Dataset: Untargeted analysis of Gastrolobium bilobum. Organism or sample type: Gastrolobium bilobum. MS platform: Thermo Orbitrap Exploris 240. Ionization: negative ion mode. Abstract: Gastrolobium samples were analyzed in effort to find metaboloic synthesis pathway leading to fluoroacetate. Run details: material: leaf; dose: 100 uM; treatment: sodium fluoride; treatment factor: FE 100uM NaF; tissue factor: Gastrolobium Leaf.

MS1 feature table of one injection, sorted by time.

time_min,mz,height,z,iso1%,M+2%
0.17,118.924,7.0e4,-,-,-
0.17,499.364,6.5e4,-,-,-
0.17,177.092,5.6e4,-,-,-
0.17,301.111,5.5e4,-,-,-
0.17,272.187,5.5e4,-,-,-
0.17,417.208,5.2e4,-,-,-
0.17,404.294,5.8e5,1,27,33
0.17,433.284,4.3e5,1,25,43
0.17,239.093,3.7e5,-,-,-
0.17,398.328,3.0e5,-,-,-
0.17,430.317,2.3e5,-,-,-
0.17,564.006,2.2e5,1,39,62
0.17,315.139,1.9e5,-,-,-
0.17,211.098,1.9e5,-,-,-
0.17,298.120,1.6e5,-,-,-
0.17,427.282,1.5e5,1,24,-
0.17,241.144,1.4e5,-,-,-
0.17,411.348,1.3e5,1,31,-
0.17,280.156,1.2e5,-,-,-
0.17,63.993,1.2e5,-,-,-
0.17,386.283,1.1e5,-,-,-
0.17,436.284,9.0e4,-,-,-
0.17,62.985,8.6e4,-,-,-
0.17,457.264,7.1e4,-,-,-
0.17,396.312,7.0e4,-,-,-
0.17,405.253,6.2e4,-,-,-
0.17,317.176,6.1e4,-,-,-
0.17,167.087,6.0e4,-,-,-
0.17,199.007,5.7e4,-,-,-
0.18,299.259,4.4e5,1,18,-
0.18,259.955,3.0e5,-,-,-
0.18,325.166,2.4e5,-,-,-
0.18,413.302,1.6e5,1,27,-
0.18,415.282,1.3e5,-,-,-
0.18,152.035,1.2e5,-,-,-
0.18,309.207,9.4e4,-,-,-
0.18,275.166,7.9e4,-,-,-
0.18,227.056,7.4e4,-,-,-
0.18,221.082,7.2e4,-,-,-
0.18,485.348,6.0e4,-,-,-
